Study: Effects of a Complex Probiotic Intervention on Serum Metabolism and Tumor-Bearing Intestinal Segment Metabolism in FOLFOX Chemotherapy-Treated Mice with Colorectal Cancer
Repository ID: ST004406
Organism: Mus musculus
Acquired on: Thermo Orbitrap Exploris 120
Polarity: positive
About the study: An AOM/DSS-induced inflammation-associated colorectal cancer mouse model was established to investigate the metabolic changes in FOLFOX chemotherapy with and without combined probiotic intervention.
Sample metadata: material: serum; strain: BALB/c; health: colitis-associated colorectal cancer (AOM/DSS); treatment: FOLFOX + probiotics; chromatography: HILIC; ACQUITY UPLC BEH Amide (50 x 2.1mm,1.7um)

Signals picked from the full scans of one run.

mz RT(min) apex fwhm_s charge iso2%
144.928 4.43 5.7e4 39 - -
712.831 4.44 1.3e6 5 2 -
332.193 4.44 2.1e5 9 1 -
723.822 4.44 1.6e5 5 2 -
675.297 4.44 1.0e5 3 - -
239.139 4.44 1.0e5 22 - -
337.172 4.46 1.7e6 11 1 3
662.307 4.46 7.1e5 4 2 -
225.124 4.46 6.7e5 9 1 -
673.298 4.46 8.0e4 3 - -
405.162 4.47 1.4e5 4 - -
108.056 4.47 1.2e5 43 - -
295.150 4.47 1.1e5 13 - -
178.059 4.50 1.3e5 32 - -
291.130 4.50 6.1e4 6 - -
266.173 4.51 7.8e4 44 - -
783.334 4.52 2.3e5 4 2 -
791.847 4.52 1.4e5 5 2 -
794.325 4.52 1.1e5 4 2 -
142.086 4.52 6.3e4 51 - -
233.150 4.54 1.3e6 3 - -
790.882 4.54 1.6e5 5 2 -
740.358 4.54 1.1e5 4 2 -
156.070 4.55 2.2e5 19 - -
219.134 4.55 8.5e4 14 - -
770.345 4.56 1.7e6 5 2 -
831.860 4.56 6.0e5 4 2 -
781.336 4.56 3.3e5 5 2 -
359.125 4.56 2.0e5 37 1 -
205.118 4.56 2.0e5 16 - -
375.099 4.56 1.4e5 23 - -
839.847 4.56 1.4e5 5 2 -
842.850 4.56 1.3e5 4 2 -
263.160 4.56 1.2e5 24 - -
861.887 4.56 1.0e5 2 - -
386.124 4.56 9.1e4 25 - -
789.324 4.56 8.8e4 5 2 -
430.162 4.56 8.6e4 19 - -
850.836 4.56 8.0e4 4 2 -
272.124 4.56 6.6e4 39 - -
251.160 4.56 5.7e4 10 - -
280.091 4.56 5.7e4 10 - -
870.929 4.56 5.4e4 3 - -
281.048 4.57 1.6e5 20 - -
307.150 4.57 1.4e5 19 - -
402.098 4.57 7.0e4 31 - -
288.087 4.57 6.8e4 42 - -
798.340 4.57 6.1e4 4 2 -
415.135 4.59 8.3e4 4 - -
816.359 4.59 5.5e4 4 - -
898.920 4.60 4.1e5 5 2 -
318.203 4.60 2.3e5 6 - -
606.943 4.60 1.3e5 5 3 -
599.615 4.60 1.1e5 4 3 -
143.082 4.60 1.0e5 52 - -
241.118 4.60 5.5e4 14 - -
848.395 4.61 1.8e5 4 2 -
217.155 4.61 1.8e5 15 - -
814.852 4.61 1.0e5 5 1 -
290.171 4.61 8.3e4 5 - -
239.001 4.61 6.7e4 22 - -
184.073 4.62 3.2e6 8 1 -
304.162 4.62 1.6e6 9 1 -
262.051 4.62 3.9e5 8 - -
293.171 4.62 3.1e5 15 1 -
982.739 4.62 1.7e5 3 2 -
982.989 4.62 1.6e5 4 - -
275.160 4.62 1.4e5 14 - -
318.130 4.62 1.2e5 45 - -
806.336 4.62 1.2e5 3 1 -
433.204 4.62 1.0e5 4 - -
206.055 4.62 9.7e4 7 - -
983.490 4.62 8.5e4 3 - -
306.659 4.62 6.7e4 3 - -
159.113 4.62 5.5e4 91 - -
247.165 4.64 1.6e5 15 - -
171.096 4.65 3.7e5 44 - -
200.041 4.65 5.6e4 38 - -
276.155 4.68 7.1e5 9 1 -
156.084 4.68 2.2e5 12 - -
175.128 4.68 5.8e4 25 - -
257.100 4.68 5.6e4 77 - -
221.150 4.69 8.4e5 13 1 -
298.138 4.69 5.9e4 11 - -
284.171 4.69 5.5e4 37 - -
198.135 4.70 7.9e4 5 - -
241.031 4.70 6.4e4 25 - -
375.224 4.72 4.8e5 2 - -
289.140 4.72 3.1e5 28 - -
156.070 4.72 2.7e5 10 - -
1092.292 4.72 9.4e4 11 - -
1095.916 4.72 7.4e4 27 - -
156.085 4.73 2.4e5 35 - -
156.063 4.73 7.1e4 8 - -
234.054 4.73 5.5e4 32 - -
642.326 4.74 2.3e5 5 3 -
427.095 4.74 2.1e5 17 1 -
172.108 4.74 7.5e4 20 - -
200.023 4.74 7.3e4 49 - -
1092.167 4.74 7.2e4 15 - -
158.165 4.74 6.4e4 76 - -
89.107 4.74 5.6e4 62 - -
242.642 4.75 2.3e6 4 2 -
484.277 4.75 3.9e5 4 1 -
157.074 4.75 3.3e5 32 - -
156.068 4.75 2.7e5 11 - -
124.087 4.75 2.1e5 45 - -
156.087 4.75 1.8e5 16 - -
204.147 4.75 1.2e5 14 - -
399.145 4.75 1.0e5 19 - -
1092.419 4.75 9.8e4 20 - -
216.134 4.75 9.5e4 70 - -
232.165 4.75 9.3e4 13 - -
370.074 4.75 8.2e4 16 - -
1093.915 4.75 7.3e4 14 - -
110.071 4.77 2.3e6 33 1 1
106.086 4.77 1.6e5 98 - -
223.045 4.77 7.1e4 77 - -
239.187 4.77 7.1e4 46 - -
367.179 4.77 6.5e4 3 - -
70.065 4.78 4.4e5 4 - -
95.060 4.78 1.4e5 38 - -
186.099 4.78 1.3e5 15 - -
82.053 4.78 8.5e4 32 - -
205.155 4.79 8.0e5 11 1 -
218.150 4.79 3.4e5 12 - -
115.087 4.80 1.2e6 13 1 -
189.135 4.80 1.1e6 19 1 -
145.097 4.80 5.5e4 86 - -
70.065 4.82 5.6e5 22 1 -
152.071 4.82 1.7e5 102 - -
279.686 4.82 8.1e4 6 2 -
238.155 4.82 8.0e4 23 - -
175.100 4.83 6.1e4 3 - -
1094.165 4.83 5.7e4 23 - -
1092.671 4.84 3.4e5 8 1 -
188.139 4.84 3.0e5 12 - -
1090.668 4.84 1.7e5 18 2 -
876.241 4.84 1.4e5 16 - -
874.438 4.84 1.0e5 23 - -
923.465 4.84 9.2e4 13 - -
1093.791 4.84 8.7e4 22 - -
1095.541 4.84 8.1e4 10 - -
235.057 4.84 6.8e4 16 - -
969.704 4.84 5.8e4 32 - -
876.838 4.84 5.6e4 23 - -
1090.793 4.85 2.1e5 19 - -
1093.541 4.85 1.5e5 13 - -
301.153 4.85 1.4e5 3 - -
613.159 4.85 1.4e5 20 1 -
219.083 4.85 1.1e5 15 - -
1038.647 4.85 9.8e4 9 - -
874.840 4.85 9.1e4 10 - -
874.240 4.85 8.6e4 6 - -
1095.790 4.85 8.6e4 13 - -
1187.452 4.85 5.9e4 11 - -
923.687 4.85 5.4e4 12 - -
177.119 4.85 5.4e4 19 - -
1090.165 4.85 5.3e4 15 - -
175.115 4.87 1.2e6 5 - -
1092.921 4.87 3.2e5 21 - -
1093.418 4.87 1.7e5 22 - -
197.101 4.87 1.6e5 17 - -
876.040 4.87 1.3e5 8 2 -
971.264 4.87 9.0e4 15 3 -
973.377 4.87 8.0e4 21 3 -
973.267 4.87 7.5e4 23 3 -
969.928 4.87 5.9e4 13 - -
969.484 4.87 5.8e4 10 - -
1039.398 4.87 5.8e4 12 - -
177.123 4.88 3.1e5 53 - -
1092.796 4.88 3.0e5 16 - -
1093.046 4.88 2.9e5 20 1 24
174.124 4.88 1.8e5 16 - -
876.140 4.88 1.7e5 10 2 -
1090.543 4.88 1.6e5 22 2 -
1090.418 4.88 1.5e5 19 2 -
971.708 4.88 1.1e5 19 - -
875.941 4.88 9.8e4 19 - -
1095.169 4.88 9.1e4 8 2 -
1187.310 4.88 7.1e4 15 - -
971.154 4.88 7.0e4 7 3 -
1098.164 4.88 6.1e4 6 - -
213.075 4.88 5.5e4 14 - -
191.139 4.89 1.6e6 18 1 -
319.161 4.89 4.0e5 23 - -
240.111 4.89 2.9e5 3 - -
175.106 4.89 2.3e5 16 - -
297.145 4.89 1.5e5 36 - -
874.738 4.89 1.3e5 7 - -
253.096 4.89 1.3e5 25 - -
874.337 4.89 1.0e5 10 - -
1090.293 4.89 8.5e4 17 - -
175.110 4.90 6.1e5 23 - -
521.272 4.90 3.0e5 9 - -
521.021 4.90 2.9e5 10 2 -
1093.170 4.90 2.5e5 12 - -
974.040 4.90 8.1e4 20 - -
1095.416 4.90 7.4e4 10 - -
158.092 4.91 5.4e5 23 1 -
260.197 4.91 3.1e5 4 - -
157.108 4.91 2.4e5 22 - -
175.103 4.91 1.7e5 10 - -
971.375 4.91 1.4e5 16 - -
969.593 4.91 1.2e5 4 - -
876.440 4.91 1.2e5 11 - -
694.694 4.91 7.7e4 10 - -
1186.880 4.91 7.3e4 7 - -
972.041 4.91 6.9e4 13 - -
874.939 4.91 6.0e4 7 - -
1038.898 4.93 1.1e5 19 - -
971.819 4.93 1.0e5 21 - -
260.172 4.93 8.3e4 12 - -
1094.795 4.93 6.2e4 12 - -
972.154 4.93 5.6e4 9 - -
176.116 4.94 1.1e6 25 - -
129.102 4.94 2.2e5 73 - -
1092.547 4.94 1.9e5 14 - -
272.018 4.94 1.7e5 38 - -
874.639 4.94 1.3e5 5 - -
973.488 4.94 8.4e4 7 - -
521.774 4.94 8.1e4 9 - -
1094.918 4.94 6.7e4 10 - -
130.086 4.95 2.1e6 18 1 -
130.098 4.95 4.0e5 27 - -
1093.294 4.95 2.1e5 28 - -
169.094 4.95 9.0e4 12 - -
148.110 4.95 6.3e4 15 - -
923.354 4.95 6.1e4 17 - -
247.151 4.95 5.5e4 21 - -
84.081 4.96 6.6e5 17 1 -
191.077 4.96 1.7e5 13 - -
876.341 4.96 1.7e5 17 - -
144.102 4.96 1.5e5 15 - -
874.539 4.96 1.2e5 21 - -
197.989 4.96 1.1e5 57 - -
190.157 4.96 8.7e4 10 - -
1039.147 4.96 8.2e4 15 - -
1038.522 4.96 6.9e4 24 2 -
331.148 4.96 6.0e4 22 - -
252.135 4.96 5.4e4 20 - -
1095.292 4.98 6.3e4 25 - -
1091.417 4.98 5.8e4 5 - -
175.135 4.99 1.3e5 14 - -
175.099 4.99 9.6e4 12 - -
391.961 4.99 8.0e4 31 - -
974.262 4.99 6.2e4 13 - -
1187.023 4.99 5.7e4 27 - -
1187.168 4.99 5.4e4 23 - -
876.739 5.00 9.0e4 25 - -
179.129 5.00 6.6e4 5 - -
161.129 5.01 1.4e6 13 1 -
357.250 5.01 7.3e5 4 1 -
74.060 5.01 4.7e5 60 - -
72.081 5.02 4.1e5 77 - -
208.156 5.02 2.0e5 14 - -
1038.773 5.02 1.1e5 18 2 -
973.704 5.02 8.1e4 8 - -
274.013 5.02 7.3e4 38 - -
175.111 5.04 5.4e5 7 - -
1186.882 5.04 5.8e4 4 - -
147.105 5.04 5.4e4 16 - -
273.145 5.05 8.1e4 28 - -
263.175 5.05 6.4e4 98 - -
1091.292 5.05 5.7e4 28 - -
309.166 5.06 2.3e6 28 1 -
175.143 5.06 1.1e6 6 1 -
369.250 5.06 1.7e5 4 1 -
291.155 5.06 1.2e5 28 - -
973.819 5.06 7.2e4 18 - -
185.128 5.07 5.6e4 22 - -
237.164 5.07 5.4e4 59 - -
151.626 5.09 3.3e5 6 2 -
151.062 5.09 1.0e5 119 - -
244.191 5.10 1.0e5 100 - -
175.095 5.10 5.6e4 5 - -
92.071 5.10 5.3e4 73 - -
298.187 5.11 3.3e5 13 - -
228.090 5.12 9.9e4 41 - -
290.269 5.16 1.3e5 92 - -
874.641 5.16 7.1e4 4 - -
246.243 5.19 6.3e4 39 - -
175.135 5.20 6.7e4 5 - -
301.141 5.21 1.1e5 46 1 -
250.178 5.21 1.1e5 51 - -
193.134 5.22 7.6e4 93 - -
230.248 5.24 6.2e4 12 - -
206.152 5.25 1.2e5 11 - -
191.154 5.25 7.5e4 20 - -
165.139 5.25 7.2e4 32 - -
156.088 5.25 5.8e4 13 - -
202.180 5.26 1.2e5 104 - -
99.092 5.26 7.6e4 37 - -
177.139 5.28 7.4e4 28 - -
317.115 5.28 5.3e4 49 - -
663.454 5.29 5.4e4 9 - -
146.081 5.30 1.8e5 120 - -
120.081 5.32 1.4e5 34 - -
106.065 5.32 5.6e4 29 - -
276.207 5.36 5.7e4 19 - -
122.081 5.37 8.6e5 40 1 -
205.170 5.39 5.4e4 21 - -
130.159 5.42 4.4e5 14 1 -
260.212 5.44 1.1e5 18 - -
183.149 5.44 5.6e4 29 - -
246.197 5.46 7.6e4 24 - -
524.372 5.50 6.0e4 13 - -
250.988 5.61 1.0e5 24 - -
338.342 5.70 2.3e5 25 1 -
648.463 5.71 6.0e4 21 1 -
647.460 5.75 1.3e5 21 - -
102.128 5.95 7.6e5 6 - -
74.097 5.97 1.7e6 7 - -
